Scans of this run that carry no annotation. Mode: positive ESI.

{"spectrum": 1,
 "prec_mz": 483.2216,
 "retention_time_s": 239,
 "MZ": [103.073,127.107,138.049,181.054,215.178,217.170,219.172,225.080,231.058,306.065,323.199,341.191,394.964,483.222],
 "relInt": [7,7,9,8,19,8,7,7,8,8,7,8,7,100]}

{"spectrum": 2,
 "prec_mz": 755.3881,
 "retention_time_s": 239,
 "MZ": [137.095,165.091,167.081,177.054,187.103,201.159,319.107,337.241,345.055,346.071,443.137,489.324,508.336,753.732],
 "relInt": [8,100,5,8,5,5,6,6,6,10,7,20,6,5]}

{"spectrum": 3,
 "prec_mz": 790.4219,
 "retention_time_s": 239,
 "MZ": [89.058,145.049,165.089,166.093,181.052,182.995,259.254,368.109,393.221,489.318,507.335,508.331,705.399,751.290],
 "relInt": [8,11,100,11,9,9,8,8,8,12,43,12,9,8]}

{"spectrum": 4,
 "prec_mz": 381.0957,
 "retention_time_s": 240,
 "MZ": [130.063,144.062,175.147,227.136,241.073,256.101,293.092,305.133,325.111,361.064,362.188,366.069,367.082,381.097],
 "relInt": [6,6,6,6,8,7,7,6,8,6,6,15,6,100]}

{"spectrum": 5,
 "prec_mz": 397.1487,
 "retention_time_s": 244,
 "MZ": [127.037,141.068,147.084,160.081,175.118,177.122,226.125,255.100,255.162,263.012,293.144,296.980,325.119,397.147],
 "relInt": [13,10,10,8,9,9,12,9,9,9,12,9,23,100]}

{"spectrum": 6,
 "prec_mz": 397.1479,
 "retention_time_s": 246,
 "MZ": [134.039,157.100,189.047,199.148,257.193,271.154,285.973,308.179,317.155,325.121,327.131,350.155,365.664,397.149],
 "relInt": [7,3,6,10,3,3,5,5,3,12,3,3,5,100]}

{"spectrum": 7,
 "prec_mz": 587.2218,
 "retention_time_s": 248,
 "MZ": [117.066,127.035,159.116,160.121,177.127,178.133,183.077,202.125,339.178,371.143,389.162,390.164,408.176,585.360],
 "relInt": [23,12,100,19,58,12,11,12,14,11,12,19,15,12]}

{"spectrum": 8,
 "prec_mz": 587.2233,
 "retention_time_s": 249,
 "MZ": [117.066,147.115,159.116,160.118,161.125,177.125,178.129,183.118,267.135,339.171,371.152,372.153,389.163,407.174],
 "relInt": [23,9,100,30,11,35,11,9,19,12,41,14,51,16]}

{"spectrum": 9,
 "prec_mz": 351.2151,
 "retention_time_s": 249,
 "MZ": [101.065,109.097,145.069,161.003,185.128,191.070,200.076,211.104,265.137,279.113,282.199],
 "relInt": [68,68,79,93,89,61,68,100,57,61,82]}

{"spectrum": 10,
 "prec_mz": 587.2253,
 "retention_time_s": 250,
 "MZ": [117.066,159.116,177.127,195.055,196.019,235.210,339.183,342.663,371.151,389.146,407.162,425.406,506.166,585.287],
 "relInt": [11,100,26,14,13,11,16,13,31,22,23,11,10,19]}

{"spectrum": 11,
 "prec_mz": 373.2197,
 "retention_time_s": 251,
 "MZ": [133.102,138.998,163.144,173.125,211.130,259.086,283.137,295.085,300.857,305.106,364.146,365.161,371.200,373.224],
 "relInt": [6,6,8,5,6,6,6,6,6,9,6,7,8,100]}

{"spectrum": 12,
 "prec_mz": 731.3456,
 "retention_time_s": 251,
 "MZ": [173.077,207.063,269.176,309.246,331.076,350.244,483.218,487.668,568.545,568.735,569.310,637.789,727.359,731.347],
 "relInt": [9,9,10,9,9,9,12,9,10,11,12,9,10,100]}

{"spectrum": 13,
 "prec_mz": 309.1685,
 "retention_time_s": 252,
 "MZ": [95.081,105.069,111.113,115.073,163.047,177.014,191.019,224.076,244.984,275.200,290.209,291.081,298.176,309.169],
 "relInt": [7,10,11,16,8,7,8,9,10,7,14,8,15,100]}

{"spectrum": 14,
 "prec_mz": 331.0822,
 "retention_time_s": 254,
 "MZ": [125.055,139.015,149.055,149.076,176.039,245.045,255.155,273.045,274.047,301.036,316.059,317.061,329.196,331.084],
 "relInt": [2,2,4,4,2,3,3,2,2,4,34,14,4,100]}

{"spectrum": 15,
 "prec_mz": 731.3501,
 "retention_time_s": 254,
 "MZ": [189.135,207.071,244.165,245.088,325.117,350.244,365.110,369.123,374.178,569.293,689.337,727.883,729.427,731.346],
 "relInt": [3,7,3,3,3,3,3,4,4,4,3,3,3,100]}

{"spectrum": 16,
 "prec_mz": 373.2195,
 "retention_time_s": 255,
 "MZ": [119.046,158.998,167.019,191.067,211.061,237.087,281.164,293.122,294.146,300.100,303.140,325.126,371.236,373.218],
 "relInt": [6,7,6,7,20,6,7,6,6,7,7,8,8,100]}

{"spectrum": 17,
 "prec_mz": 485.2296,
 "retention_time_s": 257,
 "MZ": [135.078,145.049,145.099,159.114,160.119,191.166,203.107,203.183,219.188,236.171,237.184,323.178,408.178,485.226],
 "relInt": [17,13,23,20,11,14,18,12,12,10,23,85,10,100]}

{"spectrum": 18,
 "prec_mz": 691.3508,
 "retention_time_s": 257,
 "MZ": [173.051,174.137,175.152,185.128,229.144,269.177,270.175,273.146,275.203,349.241,350.239,413.221,511.289,691.345],
 "relInt": [24,13,12,13,16,100,18,15,13,33,18,20,38,15]}

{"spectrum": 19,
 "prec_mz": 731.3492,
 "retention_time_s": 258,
 "MZ": [137.130,159.084,183.114,191.006,207.064,221.085,269.189,277.223,301.076,369.124,407.078,569.291,729.323,731.350],
 "relInt": [3,3,3,4,3,5,4,3,4,5,3,6,6,100]}

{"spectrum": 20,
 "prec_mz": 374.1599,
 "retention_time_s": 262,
 "MZ": [148.019,156.029,177.003,191.041,207.017,237.085,243.090,293.128,297.091,301.084,318.111,325.124,372.209,374.158],
 "relInt": [13,27,16,16,16,16,18,48,21,14,23,100,45,72]}

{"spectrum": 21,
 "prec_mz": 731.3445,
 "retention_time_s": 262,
 "MZ": [147.041,153.123,207.072,269.175,270.181,281.171,325.128,347.099,383.127,533.358,569.295,673.226,728.339,731.349],
 "relInt": [3,3,4,4,3,3,4,3,2,3,12,3,3,100]}

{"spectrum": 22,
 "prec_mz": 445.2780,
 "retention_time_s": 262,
 "MZ": [175.135,208.135,242.965,255.174,281.303,305.306,366.999,399.168,426.319,428.169,438.178,442.698,443.265,445.279],
 "relInt": [1,1,1,1,4,1,2,1,1,2,1,1,4,100]}

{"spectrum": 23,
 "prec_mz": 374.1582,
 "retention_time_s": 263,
 "MZ": [174.074,199.023,238.086,244.096,271.053,286.081,314.076,315.088,325.127,342.075,360.083,365.158,372.209,374.154],
 "relInt": [29,28,36,42,39,40,32,25,100,29,43,29,74,42]}

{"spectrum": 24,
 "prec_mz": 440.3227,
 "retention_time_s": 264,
 "MZ": [115.078,115.102,117.070,117.090,175.130,231.160,271.177,277.187,291.217,307.192,350.190,397.087,425.313,440.323],
 "relInt": [14,17,14,100,42,15,15,15,15,31,14,27,32,50]}

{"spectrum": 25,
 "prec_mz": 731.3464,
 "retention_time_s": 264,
 "MZ": [147.097,175.039,207.067,215.089,307.090,347.093,379.250,387.139,489.153,523.175,680.054,729.280,729.331,731.346],
 "relInt": [11,12,18,10,10,12,10,10,10,10,12,12,23,100]}

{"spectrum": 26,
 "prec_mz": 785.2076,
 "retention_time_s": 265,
 "MZ": [95.086,115.101,147.044,275.207,299.004,325.114,381.061,396.082,397.089,411.110,412.119,518.170,781.425,783.385],
 "relInt": [6,6,7,5,5,6,7,20,20,100,27,6,6,6]}

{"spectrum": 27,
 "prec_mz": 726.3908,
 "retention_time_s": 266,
 "MZ": [179.121,207.060,255.158,269.175,275.201,325.124,349.237,351.088,352.079,367.249,385.264,511.286,723.361,724.383],
 "relInt": [24,25,40,100,34,20,48,85,25,46,23,21,21,40]}

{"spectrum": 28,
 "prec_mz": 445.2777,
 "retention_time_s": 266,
 "MZ": [86.065,128.075,172.069,225.031,283.096,287.219,318.104,361.149,371.220,386.110,395.185,397.992,435.180,445.281],
 "relInt": [5,4,4,4,4,5,4,4,4,4,4,4,4,100]}

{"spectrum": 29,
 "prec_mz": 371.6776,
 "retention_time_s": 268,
 "MZ": [153.017,279.130,299.144,314.074,315.084,326.663,328.151,340.657,343.084,349.661,350.168,357.100,357.685,371.677],
 "relInt": [3,3,3,3,4,3,6,7,13,10,4,3,3,100]}

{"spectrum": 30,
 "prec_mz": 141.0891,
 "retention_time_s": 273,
 "MZ": [79.049,81.065,82.068,85.060,109.062,109.094,110.067,127.075,141.090],
 "relInt": [13,62,5,5,64,3,3,10,100]}

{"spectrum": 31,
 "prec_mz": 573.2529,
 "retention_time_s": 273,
 "MZ": [97.023,117.066,175.128,219.053,255.172,279.123,304.139,388.129,439.808,459.067,472.202,504.582,570.305,573.253],
 "relInt": [7,6,8,6,6,7,6,6,7,9,7,6,9,100]}

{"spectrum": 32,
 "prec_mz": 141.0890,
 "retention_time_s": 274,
 "MZ": [79.050,81.065,85.056,97.066,109.061,110.062,127.076,141.089],
 "relInt": [15,61,7,8,97,4,9,100]}

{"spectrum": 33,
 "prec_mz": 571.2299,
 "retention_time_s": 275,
 "MZ": [117.067,118.070,127.036,131.083,147.052,159.116,160.118,177.127,178.131,231.049,305.165,323.177,324.176,571.230],
 "relInt": [11,3,3,3,4,29,4,8,3,2,3,27,6,100]}

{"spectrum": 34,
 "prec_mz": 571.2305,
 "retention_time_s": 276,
 "MZ": [109.027,117.066,131.084,147.051,159.028,159.116,160.117,177.126,305.165,323.178,324.179,389.162,569.293,571.230],
 "relInt": [1,8,2,3,1,25,3,6,3,23,6,1,2,100]}

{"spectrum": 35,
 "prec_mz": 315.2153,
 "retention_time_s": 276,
 "MZ": [91.049,105.065,123.077,147.128,149.060,182.019,207.139,229.037,243.126,269.182,281.175,282.184,313.203,315.219],
 "relInt": [7,5,6,5,5,5,11,6,6,5,38,6,6,100]}

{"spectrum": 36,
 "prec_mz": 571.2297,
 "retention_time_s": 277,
 "MZ": [117.066,127.037,131.076,145.047,147.055,159.116,160.118,177.129,305.166,323.176,324.186,527.241,569.294,571.230],
 "relInt": [4,1,1,3,2,18,3,3,2,18,5,2,19,100]}

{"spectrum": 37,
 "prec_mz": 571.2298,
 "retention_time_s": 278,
 "MZ": [117.068,127.036,147.021,147.051,159.118,160.114,177.134,287.234,323.175,324.165,365.669,526.512,569.294,571.231],
 "relInt": [10,5,5,5,23,5,6,8,24,5,6,7,38,100]}

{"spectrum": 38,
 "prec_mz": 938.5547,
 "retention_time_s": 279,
 "MZ": [89.057,177.114,199.128,400.099,489.172,655.461,673.480,674.470,677.435,695.472,698.427,703.811,896.487,938.554],
 "relInt": [42,17,11,11,15,12,21,26,13,13,12,12,12,100]}

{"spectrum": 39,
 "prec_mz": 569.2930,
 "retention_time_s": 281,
 "MZ": [127.132,155.122,183.056,283.212,331.094,384.163,452.651,452.998,457.194,523.515,567.216,567.272,567.720,569.297],
 "relInt": [8,8,7,8,8,11,14,8,12,7,8,19,8,100]}

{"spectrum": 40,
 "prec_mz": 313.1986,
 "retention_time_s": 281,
 "MZ": [121.063,127.145,131.047,143.094,151.077,181.075,182.110,183.099,189.037,195.168,267.091,286.117,311.173,313.197],
 "relInt": [7,7,11,8,10,8,7,6,7,7,9,7,6,100]}

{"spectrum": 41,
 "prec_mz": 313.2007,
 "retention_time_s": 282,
 "MZ": [84.956,121.095,131.045,132.046,150.061,151.068,164.972,182.114,225.032,258.236,273.032,275.118,292.099,313.201],
 "relInt": [6,5,7,3,3,3,3,8,4,4,6,5,4,100]}

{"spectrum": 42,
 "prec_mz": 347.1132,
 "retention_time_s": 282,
 "MZ": [164.007,167.098,169.152,177.049,182.015,182.033,183.023,197.046,205.003,233.191,283.129,285.124,344.427,347.116],
 "relInt": [16,17,13,33,16,12,12,48,12,11,11,12,14,100]}

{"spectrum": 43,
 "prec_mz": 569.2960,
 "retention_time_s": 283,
 "MZ": [113.042,148.034,159.033,184.032,223.143,305.188,417.097,435.246,436.213,469.118,491.164,515.253,567.274,569.296],
 "relInt": [3,3,3,3,3,3,3,3,3,4,3,3,6,100]}

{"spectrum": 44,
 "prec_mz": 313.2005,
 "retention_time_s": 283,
 "MZ": [121.102,131.046,139.099,149.060,174.111,203.047,237.126,244.927,255.057,269.168,282.043,301.069,311.204,313.201],
 "relInt": [8,9,8,6,6,6,8,7,6,6,8,9,6,100]}

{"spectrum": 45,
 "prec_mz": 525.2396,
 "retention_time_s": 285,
 "MZ": [97.029,97.096,109.099,145.050,269.177,271.028,277.181,277.225,278.219,367.266,383.753,499.008,509.030,525.233],
 "relInt": [13,13,17,22,13,17,18,21,22,13,15,16,16,100]}

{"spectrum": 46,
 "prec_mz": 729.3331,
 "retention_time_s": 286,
 "MZ": [133.086,201.030,263.115,291.199,391.193,451.178,467.359,469.215,510.292,546.432,553.615,567.276,726.813,729.333],
 "relInt": [3,4,3,3,3,3,3,6,3,3,3,13,5,100]}

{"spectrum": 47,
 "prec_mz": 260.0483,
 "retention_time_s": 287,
 "MZ": [185.012,187.030,190.997,195.037,207.033,208.033,209.014,223.069,224.062,225.045,226.043,227.037,243.001,260.048],
 "relInt": [9,17,12,28,13,30,29,10,72,97,100,40,10,46]}

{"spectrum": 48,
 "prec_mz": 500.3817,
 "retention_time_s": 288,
 "MZ": [117.083,141.093,175.132,189.184,219.077,232.956,233.174,291.218,357.668,380.177,483.353,484.361,485.367,500.384],
 "relInt": [37,17,100,15,22,16,86,17,17,18,81,34,15,79]}

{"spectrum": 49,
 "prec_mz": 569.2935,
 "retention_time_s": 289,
 "MZ": [83.081,97.096,111.081,127.035,145.049,203.181,221.147,222.084,271.114,427.762,488.248,521.296,567.295,569.294],
 "relInt": [9,9,9,9,9,9,10,10,10,9,9,10,13,100]}

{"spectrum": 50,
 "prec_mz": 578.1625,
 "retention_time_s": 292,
 "MZ": [298.080,351.262,354.914,371.062,372.059,377.072,380.065,381.066,386.082,392.102,394.103,395.102,401.111,578.164],
 "relInt": [4,5,5,35,5,8,15,6,35,5,6,10,9,100]}

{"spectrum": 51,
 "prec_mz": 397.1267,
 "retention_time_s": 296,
 "MZ": [85.021,137.091,149.090,158.112,195.106,262.127,348.657,355.083,365.067,365.175,379.077,391.079,395.111,397.130],
 "relInt": [5,5,5,5,4,5,5,4,5,4,4,4,41,100]}

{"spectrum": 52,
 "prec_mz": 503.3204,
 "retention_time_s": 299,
 "MZ": [118.091,158.996,179.138,191.022,263.948,303.042,349.148,359.143,392.144,411.169,483.352,484.356,501.310,503.319],
 "relInt": [3,2,2,3,2,2,2,2,2,2,4,3,2,100]}

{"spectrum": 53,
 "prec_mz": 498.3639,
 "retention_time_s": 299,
 "MZ": [115.072,117.087,127.036,151.004,175.133,194.150,219.112,231.161,233.176,250.175,279.152,285.096,481.341,498.370],
 "relInt": [19,56,15,11,76,11,18,18,14,12,14,15,22,100]}

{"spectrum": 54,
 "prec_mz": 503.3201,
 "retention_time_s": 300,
 "MZ": [145.053,233.181,241.108,262.998,285.095,303.308,311.241,312.056,318.204,325.116,335.049,483.151,483.356,503.319],
 "relInt": [2,4,1,2,2,2,2,2,1,1,2,2,1,100]}

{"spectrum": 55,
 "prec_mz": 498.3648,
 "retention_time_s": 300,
 "MZ": [113.089,115.076,117.087,133.063,141.088,165.006,175.130,231.152,233.176,292.966,367.255,403.843,481.335,498.363],
 "relInt": [10,22,43,9,12,11,27,12,17,9,9,9,15,100]}

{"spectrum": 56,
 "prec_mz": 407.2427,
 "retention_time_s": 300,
 "MZ": [115.036,181.079,221.140,284.108,294.250,309.033,325.031,349.005,364.132,367.772,371.184,376.125,405.228,407.242],
 "relInt": [4,4,3,3,3,5,3,3,4,4,6,8,40,100]}

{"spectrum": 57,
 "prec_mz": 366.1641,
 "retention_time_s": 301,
 "MZ": [107.083,135.115,147.034,228.040,248.115,252.972,261.030,277.215,278.215,293.056,321.046,349.247,357.158,357.668],
 "relInt": [20,30,19,16,15,16,20,32,15,30,29,15,100,27]}

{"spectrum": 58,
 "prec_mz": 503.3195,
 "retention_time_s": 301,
 "MZ": [83.081,95.080,101.060,113.039,147.029,198.171,284.133,328.998,415.204,417.129,447.182,460.182,478.238,503.320],
 "relInt": [3,3,3,4,3,3,3,3,4,3,3,3,5,100]}

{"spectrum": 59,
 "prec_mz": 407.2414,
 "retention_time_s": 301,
 "MZ": [84.956,137.111,175.135,185.051,232.929,238.129,261.168,277.221,288.129,293.311,361.100,368.081,405.215,407.240],
 "relInt": [6,9,7,6,5,7,5,6,7,8,7,6,14,100]}

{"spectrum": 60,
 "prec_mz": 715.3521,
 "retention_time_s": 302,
 "MZ": [111.037,118.067,267.105,351.270,352.256,391.820,421.132,428.064,493.157,535.209,553.301,554.342,713.332,715.356],
 "relInt": [4,3,4,4,4,4,4,4,4,4,4,5,9,100]}

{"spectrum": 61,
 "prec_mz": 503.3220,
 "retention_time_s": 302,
 "MZ": [117.090,175.135,180.118,221.150,222.912,278.182,295.900,299.122,363.179,385.183,404.075,424.272,457.176,503.322],
 "relInt": [5,6,6,5,4,4,5,6,5,4,4,3,4,100]}

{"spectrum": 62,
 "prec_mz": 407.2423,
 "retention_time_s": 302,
 "MZ": [101.055,118.097,167.022,235.988,265.117,269.113,283.050,287.103,299.154,302.938,371.179,389.168,405.235,407.241],
 "relInt": [13,15,10,9,10,9,9,8,10,8,8,10,13,100]}

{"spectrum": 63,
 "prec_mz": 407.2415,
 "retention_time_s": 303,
 "MZ": [91.032,118.062,187.095,213.038,221.030,225.073,231.157,245.067,281.183,282.110,299.125,373.143,405.104,407.239],
 "relInt": [8,7,6,10,8,7,6,10,10,7,9,7,8,100]}

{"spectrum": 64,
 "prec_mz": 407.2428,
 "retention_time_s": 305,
 "MZ": [89.051,101.054,209.014,210.055,225.079,264.151,283.104,299.111,304.983,363.045,390.081,392.716,403.400,407.240],
 "relInt": [7,10,11,9,6,6,7,6,9,5,5,10,6,100]}

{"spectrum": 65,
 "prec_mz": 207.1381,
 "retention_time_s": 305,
 "MZ": [79.049,91.055,93.068,113.044,127.069,133.060,140.064,147.120,162.126,166.107,169.027,171.107,195.094,207.140],
 "relInt": [9,10,26,6,11,11,12,12,15,11,8,6,12,100]}

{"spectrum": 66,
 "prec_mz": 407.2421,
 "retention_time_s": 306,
 "MZ": [101.052,132.047,165.039,203.166,236.062,315.035,325.167,353.287,361.658,367.212,405.128,405.230,405.289,407.244],
 "relInt": [16,7,6,7,7,7,6,7,6,7,7,7,9,100]}

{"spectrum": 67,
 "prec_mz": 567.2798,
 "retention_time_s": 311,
 "MZ": [139.108,222.005,258.068,291.222,317.219,332.001,354.008,367.216,460.709,488.417,520.189,565.140,565.247,567.279],
 "relInt": [14,13,9,9,10,10,12,10,10,12,10,11,10,100]}

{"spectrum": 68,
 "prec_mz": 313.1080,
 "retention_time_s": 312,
 "MZ": [183.106,212.059,222.064,227.049,240.011,249.096,255.066,256.075,269.078,270.088,297.080,298.084,300.063,313.110],
 "relInt": [8,6,5,5,6,6,12,5,10,13,9,27,11,100]}

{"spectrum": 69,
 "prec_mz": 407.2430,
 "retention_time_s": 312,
 "MZ": [177.055,199.136,203.126,204.015,226.009,241.071,248.965,276.145,281.007,296.061,331.169,378.868,405.155,407.240],
 "relInt": [7,7,13,7,7,33,9,6,7,8,7,8,18,100]}

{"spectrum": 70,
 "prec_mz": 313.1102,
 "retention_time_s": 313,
 "MZ": [133.082,135.042,190.993,223.114,226.064,241.052,256.048,269.078,277.181,285.690,295.198,297.893,298.090,313.109],
 "relInt": [6,7,5,8,6,8,7,9,8,8,6,6,16,100]}

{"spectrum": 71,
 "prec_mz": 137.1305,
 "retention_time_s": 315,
 "MZ": [81.066,95.084,109.081,122.107,137.131],
 "relInt": [84,24,5,6,100]}

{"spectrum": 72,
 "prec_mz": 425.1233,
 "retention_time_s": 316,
 "MZ": [371.657,380.052,395.076,395.992,396.080,397.082,410.102,411.106,425.124],
 "relInt": [1,1,31,1,7,1,7,3,100]}

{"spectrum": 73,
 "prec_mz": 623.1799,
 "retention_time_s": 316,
 "MZ": [296.065,320.032,358.059,386.046,393.077,401.073,402.071,407.093,409.087,416.099,417.094,440.126,593.636,623.181],
 "relInt": [5,7,6,6,5,56,12,15,14,16,10,5,7,100]}

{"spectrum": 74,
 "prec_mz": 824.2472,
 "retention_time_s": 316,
 "MZ": [395.075,396.079,401.073,410.099,425.123,426.128,623.179,623.679],
 "relInt": [17,3,4,8,100,16,6,4]}

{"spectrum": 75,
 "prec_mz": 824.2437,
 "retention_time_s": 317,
 "MZ": [395.075,396.079,410.098,411.100,425.122,426.126,623.686],
 "relInt": [18,4,9,3,100,19,2]}

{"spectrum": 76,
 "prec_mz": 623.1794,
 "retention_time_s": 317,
 "MZ": [329.045,393.431,400.084,401.073,402.086,407.083,409.089,416.117,425.103,593.129,594.180,617.179,620.450,623.179],
 "relInt": [9,9,18,41,12,15,9,26,11,10,9,9,10,100]}

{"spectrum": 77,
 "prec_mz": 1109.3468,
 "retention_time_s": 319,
 "MZ": [335.058,350.084,365.101,366.106,367.106,395.078,410.102,425.123,426.124,707.212,708.222,767.229,768.256,769.250],
 "relInt": [5,4,100,21,4,11,6,36,13,12,3,14,5,3]}

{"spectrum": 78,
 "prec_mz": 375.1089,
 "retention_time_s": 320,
 "MZ": [210.116,227.067,240.072,245.067,253.144,317.058,330.037,345.061,358.070,359.083,360.087,373.133,373.259,375.111],
 "relInt": [9,7,8,8,8,7,9,31,7,11,16,18,66,100]}

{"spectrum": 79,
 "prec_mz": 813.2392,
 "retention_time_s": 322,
 "MZ": [220.152,282.175,365.096,395.072,396.079,410.063,410.101,411.109,412.109,425.121,426.125,427.088,427.129,811.436],
 "relInt": [3,3,5,15,4,3,12,11,3,100,29,3,5,4]}

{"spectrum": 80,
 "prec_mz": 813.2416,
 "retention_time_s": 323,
 "MZ": [365.102,365.196,395.075,396.077,407.248,409.168,409.252,410.099,411.101,425.080,425.123,426.122,427.129,469.230],
 "relInt": [10,6,42,7,19,6,10,19,13,9,100,24,10,7]}

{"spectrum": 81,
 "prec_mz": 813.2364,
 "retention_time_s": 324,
 "MZ": [175.103,249.102,281.175,395.077,407.244,408.245,410.094,411.107,425.119,426.127,427.133,447.192,488.055,809.425],
 "relInt": [9,9,9,35,77,35,10,11,100,9,11,8,9,17]}

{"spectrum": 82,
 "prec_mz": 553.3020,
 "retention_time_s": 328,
 "MZ": [117.091,157.091,180.105,225.071,227.096,229.055,329.688,394.068,413.200,439.190,483.226,551.284,551.337,553.299],
 "relInt": [5,5,7,7,5,7,6,5,6,6,6,16,5,100]}

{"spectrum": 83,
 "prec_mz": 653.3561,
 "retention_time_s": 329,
 "MZ": [192.000,193.123,207.136,211.133,267.162,281.175,283.182,285.165,297.182,473.297,491.302,618.414,635.339,651.400],
 "relInt": [15,22,50,25,23,100,18,26,16,42,39,15,26,16]}

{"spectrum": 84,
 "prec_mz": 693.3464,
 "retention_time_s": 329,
 "MZ": [180.091,185.132,207.134,247.152,285.177,309.196,357.099,373.127,425.126,465.203,556.541,559.292,627.550,693.348],
 "relInt": [5,5,8,5,5,5,4,18,6,9,6,5,5,100]}

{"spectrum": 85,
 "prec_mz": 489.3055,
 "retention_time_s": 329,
 "MZ": [179.114,193.122,207.045,277.110,285.102,372.145,381.170,395.949,423.698,435.180,450.681,486.234,486.861,489.300],
 "relInt": [11,8,9,8,8,9,8,8,9,8,9,8,9,100]}

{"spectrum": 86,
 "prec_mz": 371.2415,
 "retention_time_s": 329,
 "MZ": [83.045,133.076,186.007,265.047,265.141,267.070,269.185,293.222,311.009,343.087,345.055,345.100,369.238,371.242],
 "relInt": [8,9,7,7,12,7,8,7,8,13,7,8,15,100]}

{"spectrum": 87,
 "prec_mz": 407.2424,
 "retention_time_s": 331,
 "MZ": [145.118,233.030,235.170,265.212,269.175,280.068,284.906,311.058,329.084,333.149,368.130,375.123,405.205,407.243],
 "relInt": [3,4,3,3,3,3,3,3,4,4,5,4,4,100]}

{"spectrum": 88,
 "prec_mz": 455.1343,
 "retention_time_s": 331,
 "MZ": [151.018,187.111,213.087,239.021,311.121,321.265,329.076,397.086,420.241,425.087,426.091,440.113,441.117,455.135],
 "relInt": [3,2,3,3,3,3,3,2,3,32,11,11,5,100]}

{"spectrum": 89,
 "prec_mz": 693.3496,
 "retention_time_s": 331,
 "MZ": [145.106,173.086,207.057,243.083,284.868,391.653,399.325,411.099,455.129,456.136,464.139,512.193,673.253,693.346],
 "relInt": [8,9,8,8,8,9,10,9,18,8,9,8,8,100]}

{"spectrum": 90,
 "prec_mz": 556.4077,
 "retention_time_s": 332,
 "MZ": [82.940,115.073,116.073,117.087,118.092,175.133,214.988,309.121,353.116,445.095,487.687,490.196,505.067,556.409],
 "relInt": [14,16,17,31,18,33,14,17,16,22,14,20,19,100]}

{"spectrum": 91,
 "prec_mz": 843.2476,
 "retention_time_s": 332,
 "MZ": [227.148,264.030,406.228,407.241,408.248,409.257,411.113,425.078,425.094,440.108,455.134,457.126,520.348,521.169],
 "relInt": [10,13,11,73,20,38,13,20,20,14,100,10,15,11]}

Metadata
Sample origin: Citrus sinensis
MS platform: maXis 4G
Material: leaf
Extract: ethanol (100%)
Project: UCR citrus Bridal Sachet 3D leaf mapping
